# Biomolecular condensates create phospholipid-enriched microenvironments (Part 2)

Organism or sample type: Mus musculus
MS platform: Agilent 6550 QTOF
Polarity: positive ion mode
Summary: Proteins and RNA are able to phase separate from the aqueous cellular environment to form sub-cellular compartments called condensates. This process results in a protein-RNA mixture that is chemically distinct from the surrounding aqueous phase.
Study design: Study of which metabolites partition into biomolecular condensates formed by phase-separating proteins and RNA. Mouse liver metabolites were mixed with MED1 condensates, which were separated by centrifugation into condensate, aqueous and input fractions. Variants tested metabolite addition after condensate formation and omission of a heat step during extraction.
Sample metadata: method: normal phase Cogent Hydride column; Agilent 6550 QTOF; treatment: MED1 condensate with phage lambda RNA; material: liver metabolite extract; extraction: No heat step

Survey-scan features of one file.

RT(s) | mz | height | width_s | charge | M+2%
36 | 391.3 | 1.7e5 | 5 | 1 | -
36 | 679.1 | 1.4e5 | 5 | 1 | -
36 | 371.3 | 1.2e5 | 4 | 1 | 8
36 | 978.1 | 7.8e4 | 5 | 1 | -
36 | 691.0 | 6.9e4 | 4 | 1 | -
36 | 149.0 | 5.8e4 | 42 | - | -
36 | 136.1 | 4.2e4 | 16 | - | -
36 | 344.0 | 3.9e4 | 9 | - | -
36 | 1007.1 | 3.9e4 | 4 | - | -
37 | 293.1 | 7.2e6 | 41 | 1 | 2
37 | 317.1 | 1.2e6 | 10 | 1 | 2
37 | 346.0 | 5.2e5 | 7 | 1 | 3
37 | 650.1 | 3.0e5 | 6 | 1 | 6
37 | 419.1 | 2.4e5 | 15 | 1 | 4
37 | 609.1 | 1.9e5 | 16 | 1 | 6
37 | 662.1 | 1.6e5 | 5 | 1 | -
37 | 318.1 | 1.5e5 | 10 | 1 | -
37 | 638.1 | 9.5e4 | 17 | 1 | -
37 | 342.0 | 7.3e4 | 10 | 1 | -
37 | 160.1 | 7.2e4 | 41 | - | -
37 | 451.1 | 6.1e4 | 14 | - | -
37 | 235.1 | 6.0e4 | 24 | - | -
37 | 433.1 | 5.6e4 | 17 | - | -
37 | 110.1 | 5.6e4 | 17 | - | -
37 | 285.2 | 4.8e4 | 4 | - | -
37 | 327.3 | 4.7e4 | 3 | 1 | -
37 | 129.1 | 4.6e4 | 5 | - | -
37 | 925.2 | 4.5e4 | 14 | 1 | -
37 | 299.2 | 4.3e4 | 7 | 1 | -
37 | 355.0 | 4.1e4 | 15 | 1 | -
37 | 954.1 | 4.1e4 | 14 | 1 | -
37 | 966.2 | 4.0e4 | 5 | - | -
38 | 269.2 | 8.7e4 | 15 | 1 | -
38 | 269.2 | 6.1e4 | 5 | - | -
38 | 341.3 | 4.9e4 | 5 | - | -
38 | 371.3 | 4.7e4 | 28 | - | -
38 | 382.0 | 4.2e4 | 16 | - | -
39 | 292.1 | 1.8e5 | 8 | - | -
39 | 313.3 | 7.6e4 | 6 | - | -
39 | 313.2 | 4.8e4 | 6 | - | -
39 | 243.2 | 3.9e4 | 10 | - | -
40 | 307.1 | 2.8e6 | 24 | 1 | 2
40 | 327.3 | 6.0e4 | 15 | 1 | -
40 | 257.2 | 4.8e4 | 11 | - | -
40 | 327.3 | 4.1e4 | 6 | 1 | -
41 | 131.1 | 5.8e4 | 12 | - | -
42 | 299.2 | 7.0e4 | 39 | - | -
42 | 297.2 | 6.7e4 | 11 | 1 | -
43 | 61.0 | 6.0e4 | 17 | - | -
43 | 341.3 | 5.3e4 | 22 | - | -
44 | 89.1 | 2.4e5 | 19 | 1 | -
44 | 313.3 | 8.1e4 | 6 | - | -
44 | 355.3 | 4.5e4 | 19 | - | -
45 | 213.2 | 5.9e4 | 43 | - | -
45 | 343.3 | 4.0e4 | 27 | - | -
46 | 201.1 | 4.1e5 | 17 | 1 | 2
46 | 269.2 | 1.0e5 | 37 | 1 | -
46 | 299.2 | 5.4e4 | 16 | - | -
46 | 237.1 | 4.9e4 | 41 | 1 | -
46 | 200.1 | 4.3e4 | 24 | - | -
46 | 229.1 | 3.8e4 | 17 | - | -
46 | 257.2 | 5.0e4 | 17 | - | -
48 | 241.2 | 9.3e4 | 43 | - | -
49 | 292.1 | 1.8e5 | 33 | - | -
49 | 255.2 | 8.7e4 | 43 | 1 | -
49 | 255.2 | 7.2e4 | 15 | 1 | -
49 | 338.3 | 4.1e4 | 34 | - | -
50 | 341.3 | 4.1e4 | 21 | - | -
51 | 264.1 | 8.3e4 | 41 | - | -
51 | 313.2 | 8.1e4 | 8 | - | -
51 | 491.3 | 8.0e4 | 8 | - | -
52 | 327.2 | 5.8e4 | 6 | - | -
52 | 335.0 | 4.1e4 | 10 | 1 | -
54 | 646.3 | 5.8e4 | 10 | 1 | -
54 | 660.3 | 5.2e4 | 9 | 1 | -
55 | 60.0 | 1.4e5 | 50 | - | -
55 | 325.3 | 5.1e4 | 41 | - | -
55 | 372.3 | 3.7e4 | 41 | - | -
56 | 313.3 | 8.7e4 | 13 | - | -
56 | 313.2 | 5.6e4 | 17 | - | -
56 | 545.3 | 4.6e4 | 4 | - | -
56 | 346.3 | 3.8e4 | 14 | 1 | 30
56 | 374.3 | 3.8e4 | 9 | 1 | -
57 | 297.2 | 7.8e4 | 22 | 1 | -
57 | 341.3 | 6.0e4 | 16 | - | -
57 | 655.3 | 4.2e4 | 26 | - | -
57 | 468.4 | 3.8e4 | 7 | 1 | -
58 | 475.3 | 7.2e4 | 9 | 1 | -
58 | 327.3 | 6.9e4 | 21 | - | -
58 | 492.3 | 6.7e4 | 6 | 1 | -
59 | 504.3 | 1.8e6 | 5 | 1 | 6
59 | 487.3 | 3.4e5 | 6 | 1 | 6
59 | 532.4 | 1.0e5 | 6 | 1 | 22
59 | 545.3 | 9.8e4 | 4 | 1 | 25
59 | 565.3 | 5.7e4 | 7 | 1 | -
59 | 512.4 | 3.8e4 | 6 | - | -
60 | 564.4 | 7.0e4 | 4 | - | -
60 | 550.3 | 5.4e4 | 5 | 1 | -
61 | 436.4 | 4.7e4 | 4 | 1 | -
63 | 346.3 | 3.8e4 | 7 | 1 | -
64 | 609.1 | 5.6e4 | 12 | 1 | -
64 | 257.2 | 5.4e4 | 25 | - | -
65 | 327.3 | 6.5e4 | 11 | - | -
65 | 341.3 | 6.3e4 | 7 | - | -
67 | 385.3 | 1.7e5 | 8 | 1 | 13
67 | 884.5 | 8.6e4 | 6 | 1 | -
67 | 496.3 | 6.9e4 | 7 | 1 | -
67 | 849.5 | 6.2e4 | 7 | 1 | 21
67 | 358.3 | 3.8e4 | 42 | 1 | -
67 | 867.5 | 3.8e4 | 7 | 1 | -
67 | 374.3 | 3.6e4 | 9 | 1 | -
68 | 227.2 | 7.0e4 | 42 | 1 | -
68 | 353.2 | 6.8e4 | 42 | - | -
68 | 370.3 | 4.1e4 | 42 | - | -
68 | 328.3 | 4.0e4 | 39 | - | -
68 | 342.3 | 3.9e4 | 42 | - | -
68 | 344.3 | 3.8e4 | 16 | 1 | -
69 | 297.3 | 7.8e4 | 34 | 1 | -
69 | 285.2 | 6.8e4 | 43 | - | -
69 | 330.3 | 5.0e4 | 36 | 1 | -
69 | 246.2 | 4.3e4 | 42 | - | -
70 | 313.3 | 9.7e4 | 5 | 1 | -
70 | 59.1 | 5.0e4 | 26 | - | -
70 | 243.2 | 4.8e4 | 41 | 1 | -
70 | 181.1 | 3.7e4 | 26 | - | -
71 | 299.3 | 8.5e4 | 28 | 1 | -
71 | 327.3 | 7.4e4 | 9 | 1 | -
71 | 283.2 | 7.2e4 | 42 | 1 | -
71 | 271.2 | 7.0e4 | 42 | 1 | -
71 | 271.2 | 6.6e4 | 42 | 1 | -
71 | 391.3 | 5.9e4 | 37 | - | -
71 | 355.3 | 5.9e4 | 24 | - | -
71 | 432.2 | 5.6e4 | 42 | - | -
71 | 337.3 | 5.1e4 | 9 | - | -
71 | 257.2 | 5.0e4 | 11 | 1 | -
71 | 329.1 | 5.0e4 | 13 | 1 | 23
71 | 371.3 | 4.9e4 | 13 | 1 | -
71 | 311.3 | 4.8e4 | 41 | 1 | -
71 | 314.3 | 4.6e4 | 42 | - | -
71 | 357.3 | 4.2e4 | 42 | - | -
71 | 346.3 | 4.0e4 | 12 | - | -
71 | 360.3 | 3.9e4 | 29 | - | -
72 | 285.2 | 8.6e4 | 38 | 1 | -
72 | 297.3 | 8.0e4 | 15 | 1 | -
72 | 339.3 | 7.5e4 | 13 | - | -
72 | 257.2 | 5.9e4 | 25 | 1 | -
72 | 301.2 | 5.3e4 | 42 | 1 | 19
72 | 330.3 | 4.9e4 | 7 | 1 | -
72 | 123.1 | 4.1e4 | 41 | - | -
72 | 355.3 | 4.1e4 | 43 | - | -
72 | 325.3 | 3.9e4 | 41 | 1 | -
72 | 243.2 | 3.8e4 | 36 | - | -
73 | 464.3 | 2.9e5 | 8 | 1 | 8
73 | 331.1 | 1.2e5 | 17 | 1 | 10
73 | 415.2 | 1.1e5 | 42 | 1 | -
73 | 269.2 | 1.1e5 | 28 | - | -
73 | 315.1 | 9.7e4 | 15 | 1 | -
73 | 255.2 | 9.2e4 | 27 | 1 | -
73 | 327.2 | 7.8e4 | 6 | 1 | -
73 | 241.2 | 7.7e4 | 42 | - | -
73 | 283.3 | 7.2e4 | 41 | 1 | -
73 | 341.3 | 6.8e4 | 9 | 1 | -
73 | 315.3 | 6.0e4 | 41 | 1 | -
73 | 311.3 | 6.0e4 | 42 | 1 | -
73 | 213.1 | 5.7e4 | 42 | 1 | -
73 | 329.3 | 5.2e4 | 42 | 1 | -
73 | 276.2 | 5.0e4 | 40 | 1 | -
73 | 195.1 | 4.6e4 | 42 | 1 | -
73 | 343.3 | 4.6e4 | 16 | 1 | 19
73 | 338.3 | 4.3e4 | 7 | - | -
73 | 369.3 | 4.2e4 | 26 | 1 | -
73 | 229.1 | 4.1e4 | 42 | - | -
73 | 287.2 | 4.1e4 | 42 | 1 | -
73 | 383.4 | 3.9e4 | 41 | - | -
73 | 300.3 | 3.9e4 | 32 | - | -
73 | 816.4 | 3.8e4 | 7 | 1 | -
73 | 199.1 | 3.7e4 | 42 | - | -
74 | 251.0 | 2.2e5 | 11 | - | -
74 | 500.3 | 1.8e5 | 7 | 1 | -
74 | 482.3 | 1.1e5 | 8 | 1 | 9
74 | 517.3 | 4.9e4 | 8 | 1 | -
74 | 538.3 | 4.8e4 | 7 | 1 | -
76 | 869.4 | 2.6e6 | 7 | 1 | 16
76 | 792.6 | 1.7e5 | 6 | 1 | 18
76 | 853.4 | 4.1e4 | 5 | 1 | -
77 | 927.4 | 1.4e5 | 7 | 1 | 18
77 | 801.6 | 1.1e5 | 8 | 1 | 16
78 | 663.5 | 4.1e6 | 7 | 1 | 10
78 | 885.4 | 2.6e6 | 8 | 1 | 17
78 | 902.4 | 7.3e5 | 8 | 1 | 17
78 | 680.5 | 2.5e5 | 7 | 1 | 11
78 | 1345.1 | 9.4e4 | 5 | 1 | -
78 | 1345.6 | 8.5e4 | 5 | 1 | -
78 | 1344.6 | 5.3e4 | 5 | - | -
78 | 902.9 | 5.0e4 | 4 | - | -
78 | 1342.9 | 4.7e4 | 5 | 1 | -
79 | 721.5 | 2.8e5 | 7 | 1 | 13
79 | 943.4 | 8.7e4 | 8 | 1 | 21
79 | 1177.5 | 5.3e4 | 8 | 1 | 28
79 | 623.4 | 5.1e4 | 6 | 1 | -
